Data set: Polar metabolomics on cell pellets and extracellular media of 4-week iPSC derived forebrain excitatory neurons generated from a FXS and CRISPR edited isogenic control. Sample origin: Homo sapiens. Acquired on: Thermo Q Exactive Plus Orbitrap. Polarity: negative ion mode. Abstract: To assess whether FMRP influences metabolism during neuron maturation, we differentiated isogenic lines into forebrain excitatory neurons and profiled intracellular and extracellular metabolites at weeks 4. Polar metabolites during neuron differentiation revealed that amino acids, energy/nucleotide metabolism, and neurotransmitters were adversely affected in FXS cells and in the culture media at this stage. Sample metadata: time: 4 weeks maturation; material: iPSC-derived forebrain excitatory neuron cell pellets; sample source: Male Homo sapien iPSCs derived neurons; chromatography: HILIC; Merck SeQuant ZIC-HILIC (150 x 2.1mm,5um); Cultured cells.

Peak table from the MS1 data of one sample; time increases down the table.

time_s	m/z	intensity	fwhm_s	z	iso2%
810	266.116	1.7e5	4	-	-
810	216.052	1.7e5	12	-	-
810	106.036	1.7e5	10	-	-
813	104.024	4.4e5	30	-	-
813	230.105	4.3e5	3	-	-
813	226.073	4.1e5	9	1	-
813	243.100	3.5e5	10	-	-
813	220.084	3.2e5	3	-	-
813	242.105	3.2e5	14	1	-
813	180.041	3.1e5	29	-	-
813	107.037	2.9e5	4	-	-
813	237.089	2.9e5	17	1	8
813	135.038	2.8e5	13	-	-
813	217.084	2.4e5	12	-	-
813	221.104	2.3e5	61	-	-
813	223.074	2.3e5	9	1	-
813	257.116	2.2e5	10	-	-
813	106.048	2.2e5	13	-	-
813	234.100	2.1e5	3	-	-
813	258.100	2.1e5	10	-	-
813	260.116	2.0e5	3	-	-
813	204.077	2.0e5	20	-	-
813	156.041	2.0e5	12	-	-
813	176.065	2.0e5	7	-	-
813	214.109	1.9e5	19	-	-
813	268.096	1.9e5	3	-	-
813	285.111	1.9e5	3	-	-
813	197.046	1.9e5	6	-	-
813	198.042	1.9e5	6	-	-
813	239.069	1.8e5	3	-	-
813	121.059	1.7e5	30	-	-
813	235.084	1.7e5	3	-	-
819	117.020	5.6e5	7	-	-
819	119.035	2.5e5	17	-	-
819	209.068	2.2e5	16	-	-
819	206.068	2.1e5	19	-	-
819	186.067	2.0e5	19	-	-
823	220.084	2.5e5	3	-	-
826	76.987	6.6e5	6	-	-
826	109.003	2.5e5	14	-	-
826	221.068	2.1e5	4	-	-
826	119.035	1.8e5	10	-	-
826	186.041	1.7e5	20	-	-
827	94.003	9.4e5	29	-	-
827	76.003	5.1e5	17	-	-
827	73.016	3.1e5	7	-	-
827	84.019	2.6e5	32	-	-
830	117.019	4.4e5	4	-	-
830	220.084	2.1e5	5	-	-
842	74.992	2.0e5	97	-	-
845	136.051	1.1e6	4	-	-
854	136.051	1.0e6	9	-	-
888	136.051	1.2e6	14	-	-
899	94.003	4.1e5	10	-	-
900	232.084	2.5e5	3	-	-
900	226.073	2.0e5	6	-	-
900	230.068	1.8e5	3	-	-
900	229.084	1.8e5	6	-	-
900	168.041	1.7e5	16	-	-
909	117.020	4.3e5	4	-	-
909	76.987	3.3e5	6	-	-
916	94.003	5.9e5	20	-	-
916	117.019	5.2e5	6	-	-
916	76.003	3.5e5	20	-	-
916	84.019	2.8e5	26	-	-
916	267.100	2.2e5	3	-	-
916	119.035	2.1e5	7	-	-
916	215.068	1.7e5	10	-	-
920	117.020	4.0e5	6	-	-
925	119.035	1.8e5	17	-	-
930	115.014	2.2e5	20	-	-
936	90.970	2.5e5	231	-	-
939	94.003	6.9e5	6	-	-
939	228.089	6.2e5	6	1	-
939	159.030	6.0e5	7	-	-
939	225.089	4.2e5	6	-	-
939	255.100	4.0e5	3	-	-
939	229.084	4.0e5	3	-	-
939	143.035	3.8e5	7	-	-
939	226.073	3.8e5	3	-	-
939	241.084	3.8e5	3	-	-
939	118.004	3.8e5	6	-	-
939	232.084	3.7e5	6	1	-
939	243.100	3.5e5	6	1	-
939	230.105	3.3e5	6	-	-
939	170.046	3.2e5	9	-	-
939	144.019	3.1e5	6	-	-
939	244.084	3.1e5	3	1	-
939	240.089	2.8e5	7	-	-
939	246.100	2.7e5	3	-	-
939	239.105	2.7e5	3	-	-
939	227.068	2.6e5	3	-	-
939	230.068	2.6e5	6	-	-
939	109.003	2.5e5	4	-	-
939	215.068	2.4e5	7	-	-
939	269.116	2.3e5	3	1	-
939	237.089	2.3e5	6	-	-
939	234.100	2.2e5	3	-	-
939	258.100	2.2e5	3	-	-
939	271.095	2.2e5	3	-	-
939	253.085	2.1e5	3	1	-
939	176.065	2.1e5	6	-	-
939	235.084	2.0e5	3	-	-
939	171.030	2.0e5	7	-	-
939	259.095	2.0e5	3	-	-
939	207.052	2.0e5	6	-	-
939	192.041	1.9e5	9	-	-
939	216.052	1.9e5	17	-	-
939	256.084	1.9e5	3	-	-
939	242.068	1.8e5	3	-	-
939	181.051	1.8e5	6	-	-
939	227.105	1.8e5	3	-	-
939	257.116	1.8e5	6	-	-
939	119.043	1.8e5	7	-	-
939	174.030	1.8e5	19	-	-
939	197.058	1.7e5	9	-	-
939	124.014	1.7e5	6	-	-
939	204.077	1.7e5	6	-	-
939	229.073	1.7e5	3	-	-
942	74.992	2.2e5	127	-	-
945	117.020	4.2e5	7	-	-
949	117.020	3.9e5	4	-	-
953	180.957	2.0e5	139	-	-
958	117.020	5.4e5	7	-	-
965	123.019	1.1e6	14	-	-
965	147.030	8.9e5	13	-	-
965	140.046	8.0e5	14	-	-
965	132.019	7.9e5	9	-	-
965	159.030	7.0e5	12	-	-
965	135.019	6.9e5	12	-	-
965	76.987	6.2e5	7	-	-
965	118.004	6.1e5	10	-	-
965	76.003	6.0e5	7	-	-
965	203.093	5.6e5	29	-	-
965	160.062	5.4e5	30	-	-
965	97.003	5.2e5	6	-	-
965	169.051	4.9e5	12	1	-
965	146.054	4.8e5	30	-	-
965	189.041	4.7e5	10	-	-
965	104.024	4.7e5	12	-	-
965	213.089	4.7e5	30	-	-
965	168.041	4.5e5	9	-	-
965	191.093	4.5e5	30	-	-
965	176.057	4.4e5	30	-	-
965	230.105	4.3e5	9	-	-
965	126.030	4.1e5	14	-	-
965	158.071	4.1e5	30	-	-
965	123.030	4.1e5	14	-	-
965	207.088	4.0e5	30	-	-
965	215.093	3.8e5	10	-	-
965	149.054	3.7e5	13	-	-
965	141.030	3.7e5	14	-	-
965	165.041	3.6e5	30	-	-
965	220.084	3.6e5	7	-	-
965	199.073	3.5e5	13	-	-
965	84.019	3.5e5	12	-	-
965	115.014	3.5e5	13	-	-
965	124.014	3.4e5	9	-	-
965	240.089	3.4e5	13	-	-
965	132.039	3.3e5	13	-	-
965	135.038	3.3e5	12	-	-
965	167.057	3.3e5	30	-	-
965	215.068	3.3e5	7	-	-
965	126.019	3.3e5	12	-	-
965	182.056	3.3e5	13	-	-
965	206.068	3.3e5	29	-	-
965	186.067	3.2e5	12	-	-
965	253.085	3.2e5	6	-	-
965	156.041	3.0e5	9	-	-
965	119.035	3.0e5	13	-	-
965	121.003	2.9e5	12	-	-
965	112.003	2.8e5	9	-	-
965	218.104	2.8e5	24	-	-
965	188.094	2.8e5	30	-	-
965	227.105	2.6e5	6	-	-
965	221.068	2.6e5	10	-	-
965	139.014	2.5e5	13	-	-
965	171.031	2.5e5	9	-	-
965	164.065	2.5e5	30	-	-
965	72.992	2.4e5	13	-	-
965	127.014	2.4e5	29	-	-
965	129.030	2.4e5	14	-	-
965	141.020	2.4e5	9	-	-
965	138.019	2.2e5	16	-	-
965	176.065	2.2e5	14	-	-
965	192.041	2.2e5	10	-	-
965	100.998	2.1e5	6	-	-
965	181.051	2.1e5	7	-	-
965	101.034	2.0e5	14	-	-
965	195.052	2.0e5	10	-	-
965	172.070	2.0e5	30	-	-
965	196.072	2.0e5	12	-	-
965	147.019	2.0e5	12	-	-
965	219.052	2.0e5	12	-	-
965	233.068	1.9e5	13	-	-
965	134.054	1.9e5	9	-	-
965	206.057	1.9e5	9	-	-
965	260.116	1.9e5	9	-	-
965	123.066	1.9e5	29	-	-
965	132.031	1.9e5	10	-	-
